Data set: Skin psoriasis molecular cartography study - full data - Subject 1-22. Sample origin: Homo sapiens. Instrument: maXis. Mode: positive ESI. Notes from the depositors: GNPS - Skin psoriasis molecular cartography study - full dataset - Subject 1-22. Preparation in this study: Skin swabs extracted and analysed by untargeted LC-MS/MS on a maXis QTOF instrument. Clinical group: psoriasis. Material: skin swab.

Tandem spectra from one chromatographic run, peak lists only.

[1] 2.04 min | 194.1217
- Strong (30-100%): 194.119
- Medium (5-30%): 183.011 152.960 151.962 135.044 107.051

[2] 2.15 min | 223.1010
- Strong (30-100%): 219.052 159.967 121.066 113.058

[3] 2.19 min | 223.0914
- Strong (30-100%): 223.093
- Medium (5-30%): 198.229 196.028 182.965 177.047 170.121 164.104 97.967 95.078 81.068

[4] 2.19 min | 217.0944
- Strong (30-100%): 183.099
- Medium (5-30%): 193.004 191.061 173.109 173.074 165.096 154.069
- Weak (0-5%): 183.209

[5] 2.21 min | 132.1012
- Strong (30-100%): 132.100
- Medium (5-30%): 132.001 131.973

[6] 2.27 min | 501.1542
- Strong (30-100%): 501.156
- Medium (5-30%): 416.856 319.697 317.082 286.115 283.154 266.085 212.084

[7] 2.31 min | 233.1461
- Strong (30-100%): 217.106 139.047 115.117 86.098
- Medium (5-30%): 214.989

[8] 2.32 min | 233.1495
- Strong (30-100%): 233.151 205.001 194.945 191.098 179.037 173.029 172.138 95.082

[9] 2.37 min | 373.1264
- Strong (30-100%): 373.127
- Medium (5-30%): 359.144 357.138 297.085 269.180 250.929 247.933 193.087 147.068

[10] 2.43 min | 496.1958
- Strong (30-100%): 185.080 133.048
- Medium (5-30%): 299.114 228.089 227.091 209.081 194.055 155.069 153.055 127.037

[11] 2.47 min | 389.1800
- Strong (30-100%): 389.179
- Medium (5-30%): 387.239 385.235 372.226 371.219 328.190 311.960 227.096 211.090 105.068

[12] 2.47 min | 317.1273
- Strong (30-100%): 282.107 281.098 227.095 209.082 197.085
- Medium (5-30%): 228.105 210.100 185.077 139.072 118.084

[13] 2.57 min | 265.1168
- Strong (30-100%): 249.071 242.095 241.010 205.080 190.961 157.064 124.005 115.978

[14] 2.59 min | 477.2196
- Strong (30-100%): 475.282 437.243 435.138 417.080 369.015 342.239 329.155 251.131 211.074 158.072

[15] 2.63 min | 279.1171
- Strong (30-100%): 279.118
- Medium (5-30%): 277.219 277.104 243.042 179.071 149.027 139.056 121.083 120.081

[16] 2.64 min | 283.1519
- Strong (30-100%): 283.151
- Medium (5-30%): 281.132 266.144 265.137 253.034 249.153 247.258 240.029 207.138
- Weak (0-5%): 225.226

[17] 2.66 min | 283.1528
- Strong (30-100%): 283.151
- Medium (5-30%): 281.151 266.110 265.186 260.993 165.123
- Weak (0-5%): 145.020

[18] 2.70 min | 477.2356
- Strong (30-100%): 477.231
- Medium (5-30%): 461.227 411.235 371.085 342.244 338.964 329.150 323.144 283.112 160.053

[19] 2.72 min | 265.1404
- Strong (30-100%): 265.142
- Medium (5-30%): 250.991 247.243 239.012 231.116 191.107 187.117 175.076 174.130 147.077

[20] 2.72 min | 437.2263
- Strong (30-100%): 421.219 396.003 373.265 329.169 277.099 263.166 210.106 197.085 151.145 125.032

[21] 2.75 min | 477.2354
- Strong (30-100%): 477.233 133.046
- Medium (5-30%): 355.202 329.153 295.106 263.127 185.059 127.035 115.085 107.053

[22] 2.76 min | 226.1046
- Strong (30-100%): 226.102
- Medium (5-30%): 205.007 167.034 160.916 113.015
- Weak (0-5%): 208.033 125.028

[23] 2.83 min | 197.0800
- Strong (30-100%): 197.082
- Medium (5-30%): 174.969 154.045

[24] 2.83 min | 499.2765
- Strong (30-100%): 499.273 271.093 137.057
- Medium (5-30%): 458.276 385.109 285.109 239.139 177.109 155.069 111.046

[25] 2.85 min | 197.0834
- Strong (30-100%): 197.082
- Medium (5-30%): 195.063 181.101 163.092 154.037 81.069
- Weak (0-5%): 160.007

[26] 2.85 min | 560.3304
- Strong (30-100%): 545.284 543.309 482.381 393.205 283.179 189.019 173.079 133.085 109.023 87.047

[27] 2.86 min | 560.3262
- Strong (30-100%): 560.333 543.310
- Medium (5-30%): 544.313 400.042 279.012 238.970 221.053 165.056 125.032 99.045

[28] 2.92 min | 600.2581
- Strong (30-100%): 267.122 249.110
- Medium (5-30%): 571.206 346.989 305.968 251.126 250.123 223.099 219.098 171.077

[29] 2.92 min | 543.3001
- Strong (30-100%): 543.301 349.182
- Medium (5-30%): 330.964 290.165 287.150 286.092 243.120 151.094 127.037 111.044

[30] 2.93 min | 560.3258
- Strong (30-100%): 560.325 543.300
- Medium (5-30%): 545.309 544.302 343.101 331.181 305.153 261.137 181.051
- Weak (0-5%): 283.171

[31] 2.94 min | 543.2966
- Strong (30-100%): 543.300 181.049 177.114 155.068
- Medium (5-30%): 541.257 498.503 455.260 233.937 173.075 125.055

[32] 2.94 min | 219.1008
- Strong (30-100%): 219.099
- Medium (5-30%): 174.067 109.104
- Weak (0-5%): 201.491

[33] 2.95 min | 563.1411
- Strong (30-100%): 563.136 560.328 545.302 544.307 543.302 493.170 433.168 203.051 111.046
- Medium (5-30%): 262.043

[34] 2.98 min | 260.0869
- Strong (30-100%): 260.086
- Medium (5-30%): 243.151 209.146 208.138 200.924 183.107 167.068 161.106 150.136 142.064

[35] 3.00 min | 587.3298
- Strong (30-100%): 587.331
- Medium (5-30%): 386.183 358.102 310.177 269.144 239.138 227.165 177.122 155.069 133.088

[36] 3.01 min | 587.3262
- Strong (30-100%): 587.329 499.280 349.079 305.159 261.039 243.122 197.078 175.097 111.047 99.042

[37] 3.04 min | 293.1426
- Strong (30-100%): 293.140 233.068 160.065 129.058
- Medium (5-30%): 275.196 264.053 246.067 180.068 157.127 97.024

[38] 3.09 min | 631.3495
- Strong (30-100%): 631.357
- Medium (5-30%): 519.142 375.048 349.191 240.146 221.137 199.101 177.112 167.064 155.075

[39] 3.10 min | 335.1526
- Strong (30-100%): 317.307 299.185 279.130 278.087 267.160 266.074 251.279 238.099 201.112 199.097

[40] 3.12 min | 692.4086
- Strong (30-100%): 692.409 675.399
- Medium (5-30%): 676.368 631.044 415.005 347.141 341.238 274.929 267.156 134.090

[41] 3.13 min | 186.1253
- Strong (30-100%): 186.128 163.114
- Medium (5-30%): 183.116 182.126 164.124 159.968 145.105 141.033 121.982 117.984

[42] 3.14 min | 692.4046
- Strong (30-100%): 692.412 675.383
- Medium (5-30%): 676.368 622.033 349.127 312.201 285.035 239.145 149.073 139.050

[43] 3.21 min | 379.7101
- Strong (30-100%): 248.138
- Medium (5-30%): 360.212 342.961 260.925 249.143 243.055 234.127 231.032 133.090 89.063

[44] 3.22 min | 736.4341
- Strong (30-100%): 736.425
- Medium (5-30%): 719.423 367.144 361.136 327.120 199.100 165.044 155.064 133.087 88.046

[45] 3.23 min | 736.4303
- Strong (30-100%): 736.428 87.045
- Medium (5-30%): 719.400 622.047 404.196 299.001 239.156 175.037 137.056 133.084

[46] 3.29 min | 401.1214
- Strong (30-100%): 401.118 233.070
- Medium (5-30%): 259.153 249.105 247.072 229.043 220.069 217.110 133.970 89.056

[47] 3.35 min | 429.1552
- Strong (30-100%): 429.157
- Medium (5-30%): 427.217 409.136 377.103 352.100 311.917 232.071 219.095 182.065 163.095

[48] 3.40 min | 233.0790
- Strong (30-100%): 233.078
- Weak (0-5%): 119.086 115.078 86.097

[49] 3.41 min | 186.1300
- Strong (30-100%): 186.130 181.124 163.114
- Medium (5-30%): 181.951 179.974 145.930 145.098 112.040 98.048 95.018

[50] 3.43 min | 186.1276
- Strong (30-100%): 163.114
- Medium (5-30%): 181.122 180.107 165.120 164.116 145.107 144.088 127.092 99.062 75.025

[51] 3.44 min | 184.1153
- Strong (30-100%): 184.115
- Medium (5-30%): 179.112 162.099 162.003 161.101 159.972 123.077 113.966 95.021 86.095

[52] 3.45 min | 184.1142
- Strong (30-100%): 184.117 161.097
- Medium (5-30%): 179.104 162.097 162.012 159.971 156.140 147.088 97.970
- Weak (0-5%): 167.201

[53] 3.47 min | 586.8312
- Strong (30-100%): 525.287 437.234 394.192 393.205 349.185 305.157 287.151 221.127 177.112 133.085

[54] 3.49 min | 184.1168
- Strong (30-100%): 184.115 179.113 163.112 161.097
- Medium (5-30%): 181.129 180.105 165.095 159.972 113.962 102.944

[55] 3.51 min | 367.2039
- Strong (30-100%): 367.209 251.128
- Medium (5-30%): 365.189 321.218 305.139 267.162 247.091 167.104 165.044 156.064

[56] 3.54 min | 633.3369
- Strong (30-100%): 630.830 437.230 177.117 133.084
- Medium (5-30%): 630.341 503.320 376.201 233.073 205.144 175.116

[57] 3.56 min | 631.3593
- Strong (30-100%): 620.364 575.838 481.274 393.208 239.154 199.094 195.119 177.113 133.084 87.043

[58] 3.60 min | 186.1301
- Strong (30-100%): 186.131 163.113
- Medium (5-30%): 181.123 164.113 145.105 143.053 140.072 127.094 84.961 79.019

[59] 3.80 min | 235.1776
- Strong (30-100%): 235.180 86.096
- Medium (5-30%): 229.993 217.086 205.088 201.857 173.058 167.020
- Weak (0-5%): 228.967

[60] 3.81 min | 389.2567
- Strong (30-100%): 389.252 132.055
- Medium (5-30%): 387.189 308.176 300.093 258.135 250.016 245.164 244.160 187.074
